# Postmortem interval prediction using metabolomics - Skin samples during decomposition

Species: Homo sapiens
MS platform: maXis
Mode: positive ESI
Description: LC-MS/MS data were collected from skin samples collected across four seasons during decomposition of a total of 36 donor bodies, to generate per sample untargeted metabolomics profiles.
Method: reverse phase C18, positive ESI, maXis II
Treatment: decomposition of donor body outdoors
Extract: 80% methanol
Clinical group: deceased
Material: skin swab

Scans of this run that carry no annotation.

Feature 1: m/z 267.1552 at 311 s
149.133, 7.29
159.121, 5.30
178.112, 5.13
205.188, 5.96
249.135, 8.28
251.155, 7.95
251.203, 7.95
264.041, 3.81
265.114, 10.93
265.152, 5.96
267.156, 100.00

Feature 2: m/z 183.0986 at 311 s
113.958, 31.05
123.070, 23.79
141.953, 4.43
159.965, 27.03
165.089, 21.78
183.099, 100.00

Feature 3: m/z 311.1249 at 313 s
95.081, 10.11
109.101, 15.73
138.134, 11.61
144.942, 11.61
148.120, 10.49
165.079, 13.11
181.119, 12.36
189.092, 11.99
255.176, 10.68
269.142, 12.73
277.219, 17.60
295.219, 58.79
309.168, 20.41
311.129, 100.00

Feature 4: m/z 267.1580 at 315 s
209.057, 30.89
211.061, 85.30
231.214, 50.00
245.058, 54.41
249.132, 70.61
249.162, 100.00
249.203, 47.06
265.120, 27.94
265.185, 63.26

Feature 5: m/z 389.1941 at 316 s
105.024, 71.03
137.114, 57.90
149.053, 43.86
163.066, 70.21
183.035, 70.21
190.952, 95.65
196.127, 70.21
197.180, 61.40
221.121, 48.27
249.135, 52.64
289.110, 43.86
317.082, 51.76
341.136, 100.00
359.139, 78.09

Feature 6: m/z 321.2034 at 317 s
89.027, 11.61
125.133, 13.75
159.111, 10.90
176.068, 15.41
176.099, 14.70
199.128, 15.41
201.149, 11.86
219.137, 12.56
263.062, 12.56
295.170, 12.80
306.137, 11.14
319.288, 12.09
319.314, 17.78
321.204, 100.00

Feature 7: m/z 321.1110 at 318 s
97.068, 9.12
145.087, 9.49
199.123, 11.68
247.139, 11.68
255.061, 7.85
285.168, 10.03
299.074, 13.32
301.287, 10.95
302.246, 8.03
319.154, 13.50
319.187, 25.73
319.258, 7.85
319.311, 51.66
321.109, 100.00

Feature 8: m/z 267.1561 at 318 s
127.078, 56.18
142.042, 51.69
156.057, 73.03
163.143, 60.67
213.165, 60.67
215.003, 75.28
219.016, 56.18
223.206, 56.18
223.848, 51.69
231.046, 52.81
234.161, 55.06
249.154, 83.15
265.156, 56.18
265.179, 100.00

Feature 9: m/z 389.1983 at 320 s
97.063, 48.11
116.040, 61.31
125.095, 48.11
149.060, 59.43
163.066, 55.66
191.095, 49.06
202.193, 50.94
219.075, 63.20
233.191, 50.00
294.004, 53.77
313.194, 62.25
372.199, 62.25
387.173, 100.00
387.256, 71.68

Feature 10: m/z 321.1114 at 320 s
106.035, 26.76
147.110, 23.24
223.079, 25.44
249.153, 22.80
259.225, 16.22
261.041, 23.24
268.108, 22.80
275.186, 23.68
283.264, 30.71
303.221, 16.22
319.189, 26.76
319.230, 28.08
319.310, 100.00
321.110, 57.91

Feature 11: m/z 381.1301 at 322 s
149.140, 12.68
155.090, 11.72
183.150, 10.28
187.153, 10.28
192.041, 12.91
199.120, 15.79
235.088, 17.22
257.075, 10.04
327.293, 17.93
379.076, 12.91
379.116, 100.00
379.207, 36.58
379.240, 12.44
379.285, 12.20

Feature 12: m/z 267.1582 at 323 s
97.064, 3.61
121.087, 15.55
135.108, 13.33
179.002, 17.22
179.141, 21.95
227.041, 13.61
231.154, 5.28
239.085, 14.17
249.148, 28.05
249.192, 19.73
265.132, 27.49
265.226, 13.33
267.156, 100.00

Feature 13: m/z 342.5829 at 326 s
105.032, 100.00
106.037, 11.31
149.060, 92.24
150.062, 10.52
163.077, 53.03
164.070, 6.22
176.994, 5.48
200.981, 5.98
204.968, 5.78
238.996, 16.00
281.039, 5.53
282.970, 6.62
283.026, 38.62
284.032, 11.55

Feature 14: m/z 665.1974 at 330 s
224.926, 4.72
337.022, 5.45
337.103, 100.00
338.065, 7.47
338.103, 24.58
339.111, 6.27
349.200, 10.32
351.114, 5.55
351.211, 4.41
353.073, 6.79
369.206, 3.99
370.183, 4.62
373.228, 8.66
663.390, 5.91

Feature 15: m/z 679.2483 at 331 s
337.104, 58.94
338.105, 10.53
363.118, 2.58
365.136, 100.00
366.140, 26.83
367.143, 4.50

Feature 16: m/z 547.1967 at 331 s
154.086, 2.01
233.078, 15.37
337.106, 100.00
338.105, 16.98
339.107, 2.98
529.352, 2.32
545.179, 2.37
545.279, 3.48
545.343, 6.67

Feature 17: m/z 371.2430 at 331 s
127.116, 8.31
128.117, 8.00
149.064, 10.16
161.067, 14.00
181.125, 7.69
189.119, 13.23
195.057, 9.69
227.117, 8.31
245.064, 10.46
245.123, 8.92
351.303, 7.85
353.148, 8.77
369.188, 12.61
371.243, 100.00

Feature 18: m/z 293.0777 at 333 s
105.072, 38.69
127.117, 44.34
149.059, 100.00
150.067, 90.57
179.106, 50.00
189.111, 37.74
226.956, 42.46
247.196, 29.24
249.190, 33.03
257.181, 52.83
277.189, 92.46
277.214, 86.80
291.156, 34.92
291.191, 100.00

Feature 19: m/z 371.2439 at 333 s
97.098, 100.00
105.037, 87.66
127.112, 95.06
189.119, 62.98
193.080, 75.32
211.169, 60.52
248.091, 55.58
260.194, 69.15
285.077, 55.58
299.133, 54.32
329.188, 67.92
351.128, 60.52
369.130, 86.43
369.240, 58.05

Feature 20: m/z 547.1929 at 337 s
233.079, 16.97
337.104, 100.00
338.107, 28.39
339.101, 3.74
545.307, 5.29
545.345, 4.57

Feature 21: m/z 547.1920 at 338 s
233.076, 14.06
235.135, 2.26
247.935, 2.17
337.102, 100.00
337.206, 2.68
337.231, 2.17
338.109, 21.24
339.108, 2.55
390.685, 2.15
545.167, 3.36
545.305, 3.68
545.354, 4.89

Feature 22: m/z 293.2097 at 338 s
99.120, 5.95
122.112, 7.46
127.077, 5.65
151.110, 30.64
163.103, 3.83
179.148, 6.85
237.145, 4.43
247.183, 5.04
253.081, 6.15
253.138, 16.74
256.094, 3.73
267.030, 6.56
276.203, 6.25
293.207, 100.00

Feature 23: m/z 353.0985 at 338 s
121.103, 41.74
153.129, 34.98
165.105, 47.24
195.092, 82.83
222.052, 46.65
233.079, 44.18
239.127, 45.42
261.237, 34.98
291.271, 34.98
301.225, 40.51
313.176, 41.74
335.267, 46.65
351.219, 100.00
351.259, 34.98

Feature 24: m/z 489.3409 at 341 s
99.085, 1.90
110.052, 1.92
149.040, 1.92
149.053, 1.87
178.994, 2.57
184.121, 2.01
233.161, 1.84
261.110, 10.07
283.102, 2.12
285.225, 2.01
310.271, 1.78
412.317, 1.78
487.321, 2.80
489.336, 100.00

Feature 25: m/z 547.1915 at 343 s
101.066, 2.25
233.040, 4.04
233.078, 11.71
234.071, 2.58
337.103, 100.00
338.106, 14.32
339.066, 2.22
339.118, 2.33
381.233, 2.13
544.304, 2.33
545.356, 8.14

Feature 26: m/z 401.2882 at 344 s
84.081, 2.29
93.055, 2.18
106.036, 2.29
127.042, 3.05
173.136, 1.92
217.195, 1.88
230.150, 2.03
247.012, 1.99
263.031, 2.56
286.052, 2.11
287.052, 2.26
399.080, 2.63
399.303, 3.84
401.285, 100.00

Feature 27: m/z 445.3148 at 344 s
132.102, 2.74
149.060, 3.54
150.038, 2.82
218.052, 2.57
225.057, 2.28
233.062, 4.30
233.080, 5.44
251.099, 2.70
251.133, 3.92
255.165, 3.37
299.139, 2.57
399.328, 2.95
443.302, 3.75
445.311, 100.00

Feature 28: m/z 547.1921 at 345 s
133.084, 3.68
204.997, 2.03
219.086, 2.15
233.077, 17.09
255.215, 3.98
334.197, 2.33
337.106, 100.00
338.111, 15.70
339.091, 2.42
339.126, 2.27
371.241, 2.09
545.279, 2.21
545.313, 3.51
545.350, 6.92

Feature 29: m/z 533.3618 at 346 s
149.048, 7.67
221.120, 6.11
244.187, 6.00
261.110, 18.55
284.224, 5.78
291.212, 6.00
337.105, 6.56
370.046, 6.67
393.195, 6.56
419.115, 7.56
519.107, 6.11
531.329, 18.23
531.369, 23.89
533.368, 100.00

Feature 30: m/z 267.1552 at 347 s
93.073, 5.44
139.104, 6.74
145.100, 5.44
161.135, 4.03
183.117, 4.35
197.157, 3.92
207.201, 4.14
211.060, 8.38
223.210, 4.68
231.205, 6.42
249.221, 10.12
251.195, 5.22
265.260, 5.22
267.155, 100.00

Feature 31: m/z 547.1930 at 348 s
233.081, 21.50
234.083, 3.13
261.048, 2.30
261.110, 21.29
262.119, 2.83
301.180, 2.43
333.161, 2.30
337.103, 100.00
338.112, 15.56
339.114, 2.57
489.301, 2.83
529.387, 2.70
545.254, 2.40
545.314, 4.73

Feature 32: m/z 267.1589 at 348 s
95.078, 7.84
98.973, 11.68
156.017, 9.99
165.163, 11.52
167.143, 7.68
181.100, 7.53
205.172, 9.83
211.069, 8.45
211.111, 24.27
233.193, 12.45
249.124, 8.91
249.148, 10.44
250.189, 8.14
267.158, 100.00

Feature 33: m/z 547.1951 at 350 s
207.207, 3.27
233.081, 15.22
261.110, 52.44
262.110, 5.25
265.153, 3.85
337.105, 100.00
337.191, 2.77
338.110, 17.04
339.111, 6.00
405.264, 2.85
431.292, 3.10
461.296, 2.89
545.307, 4.34
545.349, 6.62

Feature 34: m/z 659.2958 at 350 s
117.073, 3.12
289.117, 11.80
335.192, 3.07
337.109, 21.36
341.230, 3.17
343.161, 4.21
345.085, 9.22
345.178, 100.00
345.242, 4.11
346.187, 22.06
347.182, 3.42
373.177, 4.31
626.346, 3.32
657.445, 5.36

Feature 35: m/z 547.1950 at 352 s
123.049, 2.92
161.049, 2.33
231.120, 2.88
233.083, 17.61
234.089, 3.95
261.112, 13.39
267.235, 3.23
337.012, 3.12
337.104, 100.00
338.105, 17.44
339.092, 2.71
345.192, 3.16
387.182, 2.47
545.345, 6.28

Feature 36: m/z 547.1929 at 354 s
97.061, 2.49
102.065, 2.46
155.084, 2.72
168.996, 2.78
233.042, 3.24
233.082, 13.33
244.160, 2.42
305.168, 2.65
318.217, 2.42
337.104, 100.00
337.202, 4.58
338.057, 2.55
338.105, 18.73
545.324, 5.14

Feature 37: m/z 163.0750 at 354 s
105.029, 28.76
106.027, 7.28
163.078, 100.00

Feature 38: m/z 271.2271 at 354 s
93.069, 11.21
95.090, 14.55
97.096, 14.55
110.107, 14.55
111.119, 23.33
141.132, 16.37
149.053, 14.55
178.166, 16.37
180.133, 19.09
217.192, 11.82
235.202, 18.48
236.208, 15.15
255.197, 20.61
271.223, 100.00

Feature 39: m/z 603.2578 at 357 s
261.109, 100.00
262.055, 3.26
262.117, 7.36
263.085, 3.19
263.101, 3.46
263.121, 2.12
365.137, 73.58
366.061, 3.68
366.129, 15.45
367.140, 4.60
601.349, 2.19

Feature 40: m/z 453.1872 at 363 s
100.035, 2.90
109.047, 2.96
169.106, 3.77
229.148, 3.02
244.906, 4.53
273.258, 3.08
295.070, 3.54
390.324, 3.25
434.304, 3.42
436.312, 2.84
437.381, 4.93
451.263, 4.35
451.310, 6.50
453.188, 100.00

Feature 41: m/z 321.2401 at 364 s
133.074, 8.45
139.151, 7.51
165.121, 15.49
185.163, 11.27
193.141, 10.33
221.084, 9.16
221.141, 10.57
263.239, 33.57
265.234, 13.61
281.207, 13.61
281.237, 15.26
317.049, 3.99
321.238, 100.00

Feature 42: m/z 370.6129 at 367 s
105.034, 80.13
106.031, 6.85
159.118, 2.96
163.076, 100.00
164.042, 3.57
164.076, 9.15
194.969, 2.77
253.019, 5.30
271.028, 3.14
311.053, 6.01
317.005, 2.63
357.043, 7.46
357.132, 2.86
368.145, 7.89

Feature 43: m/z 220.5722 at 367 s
105.035, 48.93
163.043, 8.81
163.076, 100.00
178.994, 6.07
196.993, 12.52
212.977, 14.87
215.004, 7.43
215.028, 7.04

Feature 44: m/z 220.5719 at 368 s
105.034, 44.95
126.953, 6.53
134.988, 6.22
160.993, 8.09
163.041, 7.78
163.074, 100.00
164.076, 17.42
198.015, 4.04
215.013, 5.76
215.034, 7.93

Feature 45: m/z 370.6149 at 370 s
105.033, 41.31
163.053, 38.38
163.077, 100.00
164.069, 13.64
234.994, 6.37
253.020, 4.85
254.008, 5.15
255.197, 4.34
311.039, 3.74
311.058, 6.97
335.299, 4.95
339.040, 7.17
353.235, 6.46
368.142, 17.48

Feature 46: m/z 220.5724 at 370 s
105.013, 10.47
105.034, 100.00
106.038, 12.26
163.072, 50.98
164.078, 30.83
179.001, 13.24
197.012, 10.87
215.029, 10.87
216.013, 3.95

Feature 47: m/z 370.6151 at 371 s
81.071, 10.78
105.034, 51.22
122.062, 15.73
163.045, 13.49
163.074, 100.00
164.077, 25.17
253.020, 12.36
253.215, 16.41
296.048, 11.01
307.271, 11.69
353.235, 12.13
357.022, 11.69
368.140, 15.28
368.174, 14.16

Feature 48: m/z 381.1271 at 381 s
185.022, 15.97
213.061, 15.72
261.105, 97.07
262.113, 19.41
320.247, 15.97
339.199, 20.40
341.200, 29.98
341.220, 18.18
353.114, 17.93
359.216, 35.38
360.196, 33.91
379.148, 69.29
379.328, 23.10
381.126, 100.00

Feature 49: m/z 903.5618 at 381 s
103.043, 2.03
170.095, 2.17
243.120, 3.47
319.201, 2.43
319.226, 3.19
320.202, 3.22
320.226, 3.13
435.232, 2.68
639.361, 2.15
817.499, 1.81
818.413, 1.98
900.568, 2.15
901.402, 2.51
903.562, 100.00

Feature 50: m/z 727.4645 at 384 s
227.133, 2.37
331.178, 2.05
375.198, 2.22
411.131, 1.53
415.210, 1.68
433.264, 1.49
435.219, 1.65
467.347, 1.80
625.111, 1.84
641.360, 4.06
724.426, 2.07
724.516, 2.91
725.409, 2.32
727.458, 100.00

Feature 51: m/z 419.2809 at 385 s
109.065, 66.24
163.075, 74.36
171.029, 82.48
189.034, 98.68
285.185, 94.64
289.202, 74.36
291.115, 97.37
294.146, 64.88
297.249, 93.24
400.366, 100.00
417.171, 68.96
417.237, 87.88
417.282, 93.24
417.315, 79.76

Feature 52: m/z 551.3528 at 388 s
111.119, 3.87
117.091, 7.14
133.087, 10.05
163.078, 3.77
177.114, 16.37
253.140, 3.97
254.140, 4.37
265.156, 3.77
333.192, 5.02
338.119, 4.52
341.206, 4.07
371.218, 5.52
549.377, 7.23
551.353, 100.00

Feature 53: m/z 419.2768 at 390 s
111.119, 5.00
133.087, 7.19
163.069, 8.75
177.117, 4.00
188.098, 4.13
195.127, 4.19
199.126, 5.44
225.081, 4.38
226.073, 4.31
239.150, 20.19
270.993, 3.81
365.173, 5.00
371.210, 4.94
419.277, 100.00

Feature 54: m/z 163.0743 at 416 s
105.033, 77.59
163.075, 100.00

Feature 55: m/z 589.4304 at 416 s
221.140, 1.48
261.108, 1.36
277.183, 1.31
283.177, 1.38
285.225, 1.43
313.294, 1.56
337.100, 1.61
355.209, 1.99
381.211, 1.53
407.143, 1.51
409.336, 1.36
570.388, 1.33
587.386, 3.02
589.428, 100.00

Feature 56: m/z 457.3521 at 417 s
113.131, 19.68
133.105, 19.40
177.125, 25.41
211.098, 25.14
211.205, 100.00
212.211, 20.49
229.223, 34.97
239.224, 21.31
271.086, 21.58
300.105, 22.96
340.253, 20.22
340.287, 52.45
439.335, 19.40
455.330, 72.66

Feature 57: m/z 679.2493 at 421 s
337.050, 2.52
337.103, 37.33
338.106, 6.65
365.033, 2.04
365.134, 75.34
366.137, 14.18
367.143, 2.41
677.334, 6.51
677.480, 100.00

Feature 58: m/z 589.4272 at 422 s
160.080, 1.68
177.092, 1.95
215.143, 1.49
243.122, 1.46
409.261, 1.44
409.288, 1.62
409.346, 24.66
410.332, 5.73
411.336, 1.77
412.353, 1.99
427.357, 1.40
587.282, 1.36
587.345, 1.59
589.429, 100.00

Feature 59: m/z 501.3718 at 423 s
88.043, 1.92
99.041, 1.92
115.079, 3.04
117.080, 1.78
141.048, 1.48
183.142, 1.78
209.142, 1.92
217.148, 1.64
243.185, 1.76
261.097, 5.21
267.143, 1.62
287.292, 1.84
499.379, 21.19
501.377, 100.00

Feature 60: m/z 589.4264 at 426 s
118.080, 3.84
137.128, 3.84
177.120, 4.02
197.131, 4.62
219.105, 4.02
337.104, 9.60
384.126, 4.20
393.340, 7.92
393.388, 4.74
411.365, 17.04
412.390, 4.20
426.349, 5.82
573.407, 5.46
589.427, 100.00

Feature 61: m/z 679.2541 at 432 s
284.259, 2.68
337.102, 55.52
338.106, 10.18
349.261, 7.20
350.289, 2.87
353.253, 10.66
365.059, 4.48
365.135, 100.00
366.142, 25.07
367.144, 4.96
369.271, 2.72
675.378, 2.79
677.326, 5.04
677.482, 29.15

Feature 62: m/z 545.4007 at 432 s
147.122, 4.76
177.117, 4.10
192.119, 5.55
277.716, 4.83
291.221, 4.43
337.073, 13.76
337.110, 32.74
338.083, 5.22
338.111, 9.19
388.245, 6.62
417.215, 3.64
542.255, 5.75
543.370, 8.20
545.403, 100.00

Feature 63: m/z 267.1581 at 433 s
111.080, 18.65
184.169, 13.99
216.006, 9.84
248.231, 14.25
249.144, 17.87
265.089, 9.58
265.142, 14.25
267.156, 100.00

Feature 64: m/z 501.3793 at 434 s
147.113, 5.87
159.120, 6.09
161.132, 6.32
183.104, 5.87
261.084, 9.03
261.116, 9.93
262.126, 6.43
290.197, 7.22
365.131, 8.47
411.291, 5.08
423.442, 5.76
482.339, 5.19
499.381, 67.82
501.372, 100.00

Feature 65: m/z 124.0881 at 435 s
83.059, 14.93
124.087, 100.00

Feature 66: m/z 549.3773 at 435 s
105.029, 3.93
139.109, 4.05
233.075, 6.86
309.213, 4.16
336.775, 4.55
337.104, 49.76
338.094, 8.09
338.118, 4.61
339.109, 6.29
365.124, 4.33
546.402, 14.78
547.360, 7.65
547.382, 7.70
549.370, 100.00

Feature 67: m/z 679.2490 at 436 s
173.134, 2.19
337.104, 49.12
338.110, 12.82
349.182, 3.14
365.133, 100.00
366.142, 20.75
367.144, 8.07
514.416, 14.81
515.379, 2.52
515.416, 5.08
676.478, 3.34
677.127, 2.30
677.402, 3.98
677.469, 8.61

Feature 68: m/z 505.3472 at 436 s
101.061, 5.01
119.085, 5.46
165.100, 4.93
171.108, 4.11
225.108, 5.23
261.077, 3.96
267.168, 4.26
349.167, 3.74
374.233, 5.01
427.319, 4.26
502.325, 4.86
503.298, 3.81
503.345, 8.89
505.349, 100.00

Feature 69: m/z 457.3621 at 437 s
167.150, 12.94
213.161, 10.44
231.217, 9.60
413.381, 15.23
414.337, 9.08
414.376, 17.96
415.365, 9.19
421.341, 23.38
422.352, 9.71
437.351, 13.37
439.343, 59.38
440.368, 13.46
455.347, 100.00
457.361, 91.94

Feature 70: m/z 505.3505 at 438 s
91.051, 8.63
111.046, 6.60
156.073, 6.35
175.129, 8.25
191.143, 7.10
199.086, 9.39
261.072, 6.98
262.084, 6.85
263.122, 9.14
438.363, 7.10
502.373, 36.04
503.346, 11.93
503.377, 9.01
505.351, 100.00

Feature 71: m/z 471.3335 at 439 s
111.118, 49.37
125.093, 40.00
223.076, 52.51
229.118, 38.76
233.077, 45.62
247.204, 34.98
259.095, 35.62
261.082, 58.13
261.115, 100.00
269.064, 34.98
281.242, 92.51
289.198, 44.98
333.243, 39.37
469.327, 48.13

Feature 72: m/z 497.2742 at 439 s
269.130, 9.66
297.123, 2.93
311.082, 5.36
329.088, 3.64
365.192, 6.27
385.144, 3.64
433.193, 4.10
441.165, 3.14
441.212, 22.71
442.196, 4.86
479.378, 4.91
495.258, 21.59
495.381, 3.74
497.272, 100.00

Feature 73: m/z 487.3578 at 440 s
105.076, 6.18
111.043, 7.21
132.970, 7.67
153.089, 6.75
193.078, 9.61
233.033, 6.18
262.119, 6.29
269.129, 7.09
278.213, 8.01
471.341, 7.55
484.377, 8.92
485.144, 6.18
485.351, 33.76
487.359, 100.00

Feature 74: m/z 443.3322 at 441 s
107.085, 14.43
174.124, 8.86
177.028, 12.54
186.138, 8.36
255.168, 8.73
259.045, 8.61
263.135, 9.49
288.197, 16.20
343.177, 9.24
368.295, 10.50
369.238, 11.77
427.343, 9.75
441.291, 13.04
443.330, 100.00

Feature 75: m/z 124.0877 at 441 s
124.029, 3.37
124.087, 100.00

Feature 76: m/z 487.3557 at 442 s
137.073, 7.50
149.141, 9.20
161.108, 7.84
183.107, 7.16
213.113, 8.41
274.253, 8.75
302.137, 7.04
411.313, 12.27
428.341, 8.18
471.336, 13.98
472.311, 6.82
485.221, 6.93
485.350, 52.49
487.354, 100.00

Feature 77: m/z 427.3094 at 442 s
109.094, 14.44
117.095, 9.31
127.110, 9.31
149.112, 9.63
191.183, 8.70
223.152, 11.96
247.238, 9.31
265.204, 8.85
271.214, 11.33
295.101, 13.20
393.356, 19.10
411.325, 12.57
425.288, 100.00
425.344, 16.46

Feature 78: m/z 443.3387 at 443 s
161.129, 13.96
165.148, 15.24
178.888, 13.09
183.117, 12.88
205.159, 12.88
225.175, 13.09
233.071, 14.60
233.085, 21.25
277.126, 16.74
283.223, 13.09
424.328, 13.09
426.381, 14.17
441.243, 18.89
441.319, 100.00

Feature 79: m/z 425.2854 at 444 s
119.080, 2.10
121.097, 2.84
177.068, 1.80
180.994, 4.06
187.133, 2.10
237.051, 2.81
293.115, 3.69
311.250, 1.88
330.209, 2.12
355.300, 2.02
365.109, 1.80
378.121, 1.88
423.248, 4.06
425.289, 100.00

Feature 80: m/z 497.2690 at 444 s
83.085, 4.73
125.099, 4.60
154.087, 4.41
195.141, 4.60
213.117, 4.35
259.213, 4.54
261.113, 6.49
269.140, 4.35
277.205, 6.62
296.226, 5.67
311.251, 8.39
441.201, 10.53
495.318, 4.35
497.268, 100.00

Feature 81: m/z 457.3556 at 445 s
109.102, 24.78
149.129, 27.42
182.209, 22.16
199.021, 46.07
205.160, 23.90
217.011, 29.74
217.032, 33.81
329.159, 37.04
385.188, 23.90
385.214, 21.28
398.344, 22.74
421.309, 23.03
455.332, 27.42
457.357, 100.00

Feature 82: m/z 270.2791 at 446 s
88.078, 5.89
95.084, 7.81
107.087, 10.99
139.103, 7.93
153.134, 5.44
163.126, 5.32
177.163, 4.98
182.125, 7.25
195.178, 7.25
233.225, 6.91
234.247, 7.93
251.234, 5.44
252.239, 4.64
270.280, 100.00

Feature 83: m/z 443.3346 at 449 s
109.102, 18.10
161.133, 10.94
173.132, 13.65
179.067, 11.22
218.198, 13.51
219.167, 16.49
259.077, 11.89
423.312, 17.16
425.386, 15.94
427.352, 12.57
441.279, 16.89
441.314, 18.92
441.375, 16.36
443.331, 100.00

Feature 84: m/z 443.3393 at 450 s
151.144, 11.68
163.150, 16.03
177.166, 16.39
201.161, 10.93
217.200, 13.42
231.205, 11.68
233.080, 36.65
245.190, 13.29
345.288, 11.55
425.374, 16.65
427.368, 15.03
441.317, 29.81
441.368, 28.20
443.340, 100.00

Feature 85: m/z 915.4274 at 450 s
165.078, 5.04
179.083, 6.21
259.037, 10.31
315.097, 13.60
441.320, 5.04
545.218, 5.12
575.289, 5.55
576.293, 6.80
601.231, 16.52
601.309, 100.00
602.210, 8.62
602.319, 31.42
603.314, 12.35
603.360, 5.41

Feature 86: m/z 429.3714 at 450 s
95.089, 53.32
135.076, 46.73
157.105, 40.87
173.118, 41.62
175.112, 49.64
207.204, 47.46
230.192, 42.35
235.139, 53.32
253.197, 43.80
255.206, 43.80
393.362, 52.57
395.341, 41.62
412.364, 48.91
427.327, 100.00

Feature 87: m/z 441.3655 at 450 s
107.091, 16.53
149.059, 16.31
173.125, 22.96
187.147, 20.39
191.177, 20.17
203.176, 16.31
205.197, 29.61
233.080, 25.76
245.220, 17.16
345.277, 21.68
423.372, 40.33
425.363, 19.53
439.326, 19.96
441.371, 100.00

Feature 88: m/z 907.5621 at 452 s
334.086, 3.23
399.272, 3.23
401.284, 4.28
445.296, 4.09
447.325, 4.14
489.334, 4.82
507.289, 2.91
526.274, 3.00
533.351, 4.32
589.289, 4.14
591.286, 5.46
905.515, 6.00
905.622, 3.14
907.556, 100.00

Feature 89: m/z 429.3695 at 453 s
95.081, 11.74
111.123, 11.41
123.123, 13.22
175.116, 17.03
191.118, 12.23
197.131, 13.72
225.160, 17.36
281.229, 13.39
317.246, 12.23
393.343, 34.38
411.313, 11.74
411.355, 32.23
427.314, 24.13
429.365, 100.00

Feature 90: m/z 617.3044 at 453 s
183.118, 6.18
259.040, 8.00
261.106, 9.52
269.130, 25.95
275.209, 5.81
315.088, 11.19
315.105, 14.69
331.093, 13.88
333.090, 5.81
389.158, 7.42
543.242, 6.18
615.400, 7.78
615.441, 18.38
617.306, 100.00

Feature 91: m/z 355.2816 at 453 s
97.080, 12.07
111.120, 16.50
159.117, 12.32
193.160, 13.79
193.197, 12.32
215.198, 14.04
222.051, 18.97
243.224, 14.78
285.175, 11.08
297.277, 10.84
331.295, 48.78
335.237, 12.81
339.329, 22.41
355.280, 100.00
